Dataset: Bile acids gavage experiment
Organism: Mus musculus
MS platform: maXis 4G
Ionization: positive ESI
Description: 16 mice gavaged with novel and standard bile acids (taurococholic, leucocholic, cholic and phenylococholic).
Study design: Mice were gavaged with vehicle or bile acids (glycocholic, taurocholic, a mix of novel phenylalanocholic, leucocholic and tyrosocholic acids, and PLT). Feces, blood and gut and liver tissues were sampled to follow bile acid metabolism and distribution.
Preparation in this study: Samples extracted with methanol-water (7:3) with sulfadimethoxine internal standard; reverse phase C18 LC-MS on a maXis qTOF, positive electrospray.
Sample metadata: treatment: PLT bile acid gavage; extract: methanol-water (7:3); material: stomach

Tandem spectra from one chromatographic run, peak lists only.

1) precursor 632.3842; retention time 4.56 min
mass/charge	rel. int.
157.101	65
200.103	90
226.118	59
229.154	1000
230.157	118
298.175	223
313.185	128
316.184	231
526.317	134
625.360	80

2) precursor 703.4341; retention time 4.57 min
mass/charge	rel. int.
136.075	141
199.179	199
217.132	634
227.177	519
245.129	580
246.131	125
267.134	203
346.176	131
364.185	1000
365.186	303

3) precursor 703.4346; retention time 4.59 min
mass/charge	rel. int.
129.105	224
199.180	160
217.134	611
218.137	210
227.176	615
228.178	180
245.130	651
267.132	163
364.185	1000
365.191	278

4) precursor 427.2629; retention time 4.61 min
mass/charge	rel. int.
120.084	83
136.077	145
144.987	75
147.047	146
177.053	151
201.057	97
203.114	67
337.199	147
355.257	68
427.263	1000

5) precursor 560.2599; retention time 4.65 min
mass/charge	rel. int.
110.074	49
115.089	50
120.084	94
136.081	64
153.051	45
157.104	62
524.247	100
554.241	64
558.247	63
560.262	1000

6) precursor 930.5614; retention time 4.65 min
mass/charge	rel. int.
192.061	115
201.127	110
235.107	113
273.118	119
462.279	133
554.240	138
560.253	124
591.309	1000
592.309	203
930.565	206

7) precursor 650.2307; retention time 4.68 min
mass/charge	rel. int.
554.160	20
554.243	1000
555.247	356
556.243	98
557.241	36
572.257	127
573.258	52
574.255	42

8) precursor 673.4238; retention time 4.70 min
mass/charge	rel. int.
199.179	268
211.142	84
217.131	383
227.178	398
237.125	325
245.128	393
334.175	1000
335.177	280
447.257	73
554.238	148

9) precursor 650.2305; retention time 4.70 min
mass/charge	rel. int.
120.083	27
197.128	21
536.234	27
554.244	1000
555.248	313
556.244	158
557.240	25
572.253	145
573.262	35
574.259	47

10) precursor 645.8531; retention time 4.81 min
mass/charge	rel. int.
129.106	127
185.165	144
187.145	183
201.123	126
243.160	105
554.241	1000
555.246	122
572.257	110
642.843	179
644.006	741

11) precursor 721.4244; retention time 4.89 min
mass/charge	rel. int.
183.154	274
211.147	455
298.175	219
313.186	187
376.221	1000
377.222	218
378.230	170
655.381	243
673.393	257
674.383	215

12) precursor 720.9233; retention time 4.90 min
mass/charge	rel. int.
183.151	230
200.103	186
211.143	359
212.151	170
376.224	1000
377.224	247
463.251	156
655.385	201
673.390	247
674.381	170

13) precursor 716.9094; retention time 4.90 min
mass/charge	rel. int.
200.101	756
211.146	260
296.160	223
313.186	716
376.222	1000
377.225	356
384.226	330
455.270	243
463.257	288
673.390	511

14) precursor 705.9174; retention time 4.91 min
mass/charge	rel. int.
183.148	104
200.105	99
211.143	226
298.173	121
313.182	213
376.223	1000
377.223	274
463.244	197
625.365	197
673.394	300

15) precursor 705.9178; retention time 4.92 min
mass/charge	rel. int.
211.145	294
280.170	185
298.178	166
376.225	1000
377.222	246
463.254	319
625.372	264
626.380	185
644.010	243
673.385	365

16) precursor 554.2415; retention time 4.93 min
mass/charge	rel. int.
86.103	101
110.074	129
169.098	82
177.056	145
184.074	207
197.103	90
388.896	88
520.269	125
536.235	209
554.245	1000

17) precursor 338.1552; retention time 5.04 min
mass/charge	rel. int.
89.044	105
117.037	531
134.039	106
144.087	283
145.030	1000
145.085	109
146.037	77
149.061	267
177.056	778
178.062	69

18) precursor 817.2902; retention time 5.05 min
mass/charge	rel. int.
86.098	91
177.056	98
187.145	101
337.250	252
355.225	84
355.262	920
356.269	125
373.272	1000
374.273	167
817.291	147

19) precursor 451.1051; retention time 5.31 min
mass/charge	rel. int.
109.032	82
127.039	83
145.030	373
177.057	1000
178.061	210
201.006	86
215.021	88
243.017	79
261.028	106
419.065	78

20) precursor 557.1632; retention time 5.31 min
mass/charge	rel. int.
104.112	53
127.043	38
127.091	52
145.034	185
169.052	184
177.056	1000
178.059	127
536.226	34
554.241	62
555.244	42

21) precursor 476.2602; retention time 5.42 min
mass/charge	rel. int.
120.085	48
147.118	96
245.150	50
355.260	1000
356.269	307
357.272	62
431.272	56
447.240	254
465.251	532
466.256	186

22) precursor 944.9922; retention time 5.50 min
mass/charge	rel. int.
86.102	208
159.092	249
202.080	196
211.125	162
279.145	176
301.116	162
431.265	157
438.291	360
608.815	233
944.996	1000

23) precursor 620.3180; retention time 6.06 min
mass/charge	rel. int.
230.042	1000
413.263	214
413.979	96
431.269	70
455.984	71
476.001	80
477.987	141
478.993	75
540.009	292
558.033	83

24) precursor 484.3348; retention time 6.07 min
mass/charge	rel. int.
86.102	178
104.112	1000
105.121	52
125.002	311
181.029	179
184.073	447
185.077	59
240.099	114
258.112	505
452.306	119

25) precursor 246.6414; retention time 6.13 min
mass/charge	rel. int.
104.113	251
118.924	89
136.932	281
154.942	100
172.953	420
184.071	197
190.964	1000
210.965	111
216.980	333
228.981	248

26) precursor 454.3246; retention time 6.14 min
mass/charge	rel. int.
81.073	26
86.101	125
98.989	42
104.111	750
105.116	80
125.004	330
184.075	1000
280.258	32
311.258	115
454.331	80

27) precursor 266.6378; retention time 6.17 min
mass/charge	rel. int.
98.989	215
104.111	443
112.994	249
125.005	221
162.947	198
172.954	340
184.074	1000
190.964	563
216.977	699
228.983	250

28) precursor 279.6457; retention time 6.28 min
mass/charge	rel. int.
86.102	168
104.111	202
125.003	375
149.015	93
181.028	207
184.074	1000
190.964	96
198.968	90
216.980	281
240.099	217

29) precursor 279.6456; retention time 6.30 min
mass/charge	rel. int.
86.101	165
104.111	376
125.005	423
136.936	170
181.027	157
184.075	1000
190.963	219
198.965	150
216.980	281
240.100	333

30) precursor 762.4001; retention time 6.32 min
mass/charge	rel. int.
106.068	95
152.072	221
184.073	431
276.057	95
391.247	391
393.260	1000
394.263	336
516.307	745
517.309	320
546.321	130

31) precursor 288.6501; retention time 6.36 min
mass/charge	rel. int.
104.112	410
125.003	173
181.029	176
184.074	1000
214.941	131
237.993	109
240.099	159
252.957	116
256.004	276
274.011	251

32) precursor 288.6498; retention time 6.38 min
mass/charge	rel. int.
104.110	472
125.003	300
184.074	1000
214.941	263
240.101	362
252.956	176
256.003	469
258.012	138
270.963	159
274.014	166

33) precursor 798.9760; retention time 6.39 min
mass/charge	rel. int.
104.111	927
105.115	93
483.243	120
502.327	41
520.340	164
521.341	36
539.314	63
542.321	1000
543.324	231
798.982	98

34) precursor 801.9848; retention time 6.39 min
mass/charge	rel. int.
104.111	592
483.246	66
520.332	161
521.344	32
542.319	1000
543.323	214
544.329	71
798.977	37
799.493	60
799.987	49

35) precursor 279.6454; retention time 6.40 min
mass/charge	rel. int.
104.112	330
112.995	115
125.003	158
131.005	113
149.013	117
184.074	1000
190.963	193
198.969	132
216.979	305
228.978	164

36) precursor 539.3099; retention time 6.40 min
mass/charge	rel. int.
86.100	33
104.111	625
146.983	63
337.271	63
473.198	33
483.246	1000
484.249	80
502.328	78
503.330	31
539.314	46

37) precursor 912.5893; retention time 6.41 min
mass/charge	rel. int.
104.111	265
335.174	25
483.242	206
484.252	49
520.340	147
521.345	37
542.317	1000
543.321	353
544.330	52
545.307	36

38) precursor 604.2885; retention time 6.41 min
mass/charge	rel. int.
104.112	1000
105.117	120
184.075	91
273.003	92
286.035	103
337.206	323
443.182	99
473.195	168
502.261	347
558.284	250

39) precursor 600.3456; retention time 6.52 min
mass/charge	rel. int.
106.067	149
122.064	283
134.064	172
140.074	167
152.073	312
184.074	183
188.093	1000
220.037	200
276.061	189
516.304	485

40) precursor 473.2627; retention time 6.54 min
mass/charge	rel. int.
195.004	40
308.945	25
313.272	207
314.276	27
364.971	24
415.222	98
433.231	1000
434.235	64
449.192	59
467.204	46

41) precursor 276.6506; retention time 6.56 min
mass/charge	rel. int.
104.112	1000
112.995	147
131.005	203
162.949	157
167.027	138
184.074	783
185.078	162
198.968	148
216.978	529
228.978	198

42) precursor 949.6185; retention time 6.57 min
mass/charge	rel. int.
104.111	135
184.074	107
478.327	28
496.337	1000
497.342	260
498.344	31
518.322	30

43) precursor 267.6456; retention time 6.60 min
mass/charge	rel. int.
104.111	488
112.994	187
125.003	115
149.015	201
172.954	124
184.074	1000
190.963	359
198.968	195
216.979	435
228.979	216

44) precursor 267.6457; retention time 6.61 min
mass/charge	rel. int.
104.111	483
112.994	143
125.002	171
149.014	177
172.953	113
184.074	1000
190.964	297
198.968	152
216.979	442
228.979	208

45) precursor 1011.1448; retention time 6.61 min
mass/charge	rel. int.
104.111	169
496.336	158
497.343	40
518.320	1000
519.325	213
520.331	51
1009.620	41

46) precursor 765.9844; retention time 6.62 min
mass/charge	rel. int.
104.111	451
105.116	41
184.071	28
459.245	79
496.336	119
518.321	1000
519.323	238
520.323	64
763.487	52
763.990	38

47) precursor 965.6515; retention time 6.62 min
mass/charge	rel. int.
104.110	115
184.074	58
478.333	22
496.338	1000
497.343	251
498.343	53
518.323	57

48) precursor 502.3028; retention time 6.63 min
mass/charge	rel. int.
104.112	769
184.075	1000
228.980	234
246.990	258
266.284	616
284.289	184
459.240	174
478.325	224
496.334	155
499.351	168

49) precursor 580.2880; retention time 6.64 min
mass/charge	rel. int.
104.112	1000
184.075	180
216.977	309
254.996	267
449.195	209
467.209	198
478.262	262
534.286	225
535.284	152
580.290	202

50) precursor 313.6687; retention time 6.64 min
mass/charge	rel. int.
104.111	229
112.995	131
125.005	152
131.003	120
149.016	107
167.022	107
184.074	1000
190.962	109
216.979	146
228.978	150

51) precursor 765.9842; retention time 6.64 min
mass/charge	rel. int.
104.111	1000
184.074	175
393.258	94
459.254	131
496.339	203
518.315	991
519.328	304
520.334	128
522.349	80
762.968	83

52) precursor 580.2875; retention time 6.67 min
mass/charge	rel. int.
104.111	1000
105.114	114
184.073	142
198.964	104
216.979	131
272.999	101
437.190	114
438.201	100
478.252	139
534.284	108

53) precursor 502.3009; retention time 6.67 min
mass/charge	rel. int.
104.111	302
184.074	355
185.080	95
186.079	137
339.292	211
441.234	107
459.248	1000
460.251	210
499.347	87
502.294	249

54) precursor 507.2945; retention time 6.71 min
mass/charge	rel. int.
104.111	515
146.984	75
184.074	156
445.266	1000
446.271	481
475.212	117
478.322	57
496.337	76
504.339	219
505.341	148

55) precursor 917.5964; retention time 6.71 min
mass/charge	rel. int.
104.111	157
339.289	375
438.295	477
439.296	139
462.297	153
480.307	734
481.310	169
482.359	1000
483.361	268
544.337	245

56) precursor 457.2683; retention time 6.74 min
mass/charge	rel. int.
176.994	257
228.979	56
266.282	55
284.293	62
313.273	49
346.956	46
399.224	97
417.236	1000
418.252	43
451.211	54

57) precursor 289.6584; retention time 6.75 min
mass/charge	rel. int.
104.113	279
125.003	277
181.028	116
184.075	1000
214.940	288
216.978	135
228.982	128
240.095	148
256.003	279
274.011	123

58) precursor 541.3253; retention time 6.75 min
mass/charge	rel. int.
86.100	30
104.111	524
146.986	40
184.074	28
339.289	59
485.263	1000
486.267	86
504.340	40
539.316	29
541.331	55

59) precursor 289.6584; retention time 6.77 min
mass/charge	rel. int.
86.100	109
104.110	168
112.996	89
184.075	1000
185.082	90
198.970	103
214.939	150
216.979	214
228.980	121
256.004	192

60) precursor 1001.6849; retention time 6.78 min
mass/charge	rel. int.
104.111	404
184.073	112
480.343	1000
481.348	298
502.324	273
518.319	166
522.353	814
523.358	240
544.333	165
1001.699	269
